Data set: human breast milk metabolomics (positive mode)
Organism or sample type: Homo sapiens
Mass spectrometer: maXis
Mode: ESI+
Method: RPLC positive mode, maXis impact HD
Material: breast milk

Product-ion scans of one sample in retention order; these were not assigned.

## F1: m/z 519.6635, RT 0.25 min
96.044|5
98.975|6
126.056|14
138.056|85
139.058|9
144.067|11
158.998|18
168.066|36
170.997|8
177.008|10
186.076|23
189.008|8
191.040|5
194.997|5
201.008|10
204.087|36
212.054|5
213.007|5
219.017|13
237.029|7
242.033|5
261.029|50
279.039|100
280.041|9
321.049|40
366.139|10
381.070|6
447.135|8

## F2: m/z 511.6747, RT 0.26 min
96.045|9
97.029|9
98.059|7
126.054|12
138.055|100
139.057|15
143.019|11
144.067|8
155.019|8
161.031|8
167.021|8
168.066|41
186.076|23
187.046|11
197.031|8
203.040|15
204.087|35
245.051|35
246.053|7
247.052|7
263.062|30
264.067|7
286.076|7
305.072|25
329.001|7
365.106|41
366.107|15
388.106|7

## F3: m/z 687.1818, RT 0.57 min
85.025|7
91.039|11
97.027|10
99.071|5
115.039|11
127.040|24
138.054|5
145.050|68
152.142|6
163.060|82
164.060|15
166.049|6
189.039|100
190.042|10
207.051|17
208.053|5
226.171|5
277.005|7
309.012|5
325.112|11
327.118|9
343.120|8
363.104|5
365.101|13
376.019|6
380.965|5
592.173|5
677.018|5

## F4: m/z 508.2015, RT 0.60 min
103.056|9
120.081|100
121.082|10
131.049|11
145.050|5
149.059|10
150.062|6
163.058|7
166.087|72
167.091|11
365.108|12

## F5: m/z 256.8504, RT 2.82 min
49.942|5
79.057|14
84.083|9
95.085|20
99.044|6
100.928|6
101.025|11
102.091|100
103.050|6
103.090|10
109.087|6
121.104|11
123.117|26
127.042|6
128.107|11
129.109|10
139.058|6
140.026|5
145.050|53
162.037|5
174.985|6
176.968|6
184.171|6
202.109|23
203.108|5
204.110|7
215.141|5
218.869|5

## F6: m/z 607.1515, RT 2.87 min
146.070|4
208.014|4
226.024|5
301.074|100
302.074|21
303.068|9
307.090|5
329.071|12
347.080|5
454.178|4
577.111|4

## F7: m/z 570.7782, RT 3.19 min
84.081|13
110.070|100
129.103|27
153.100|42
156.079|74
157.081|18
159.074|14
183.151|36
201.103|15
215.145|15
229.097|32
237.134|15
240.137|29
269.157|24
298.173|19
352.165|16
353.218|15
371.227|48
372.223|16
381.260|16
385.133|16
423.199|14
468.282|23
502.761|14
530.190|17
538.226|17
555.248|13
557.363|19

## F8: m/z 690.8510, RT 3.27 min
46.939|16
86.098|18
89.070|23
119.088|18
129.102|49
142.951|16
157.133|100
175.118|27
195.112|19
227.117|21
240.134|23
242.151|18
298.177|16
299.188|17
301.158|19
313.182|20
319.172|47
320.176|23
321.174|27
428.165|16
428.210|18
503.241|56
503.745|19
504.229|19
633.295|21
642.364|16
646.319|25
681.815|16

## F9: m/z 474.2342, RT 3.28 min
99.041|15
108.045|18
115.040|10
117.054|8
123.121|9
127.037|10
136.072|9
156.074|17
160.066|9
177.013|10
177.040|9
181.045|9
184.939|14
202.111|12
203.055|31
204.058|10
260.113|100
261.118|24
263.959|12
272.114|10
286.126|16
323.067|9
325.098|12
334.869|9
337.088|9
375.927|9
385.929|9
474.228|19

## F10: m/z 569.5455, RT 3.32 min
86.099|42
115.092|48
116.080|52
129.101|100
141.064|50
154.048|46
157.137|78
197.111|46
203.030|51
217.087|59
234.020|45
241.002|44
254.971|43
265.093|43
274.101|49
276.169|47
314.967|49
330.128|49
339.036|51
385.854|47
393.329|43
437.004|43
464.878|45
469.285|68
514.313|44
519.253|43
524.201|61
539.295|45

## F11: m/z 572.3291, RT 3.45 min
110.071|65
159.115|11
169.134|11
183.149|100
205.118|21
211.144|71
212.149|11
214.157|11
224.111|19
237.129|14
247.112|11
252.111|37
282.179|36
308.185|41
308.686|17
325.189|14
334.186|20
365.207|44
365.705|28
379.176|20
379.226|13
405.221|16
413.729|21
448.226|20
450.305|16
478.299|24
519.265|17
520.265|17

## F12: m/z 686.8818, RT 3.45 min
110.071|23
119.081|70
178.051|12
183.150|73
195.078|47
202.118|26
205.120|18
211.145|41
212.104|17
212.147|14
230.114|100
231.118|12
252.110|33
282.182|49
308.184|13
334.187|22
365.205|39
365.707|11
413.734|21
415.254|18
448.230|23
456.276|23
456.775|11
470.267|14
519.266|16
572.326|22
572.829|12
615.361|16
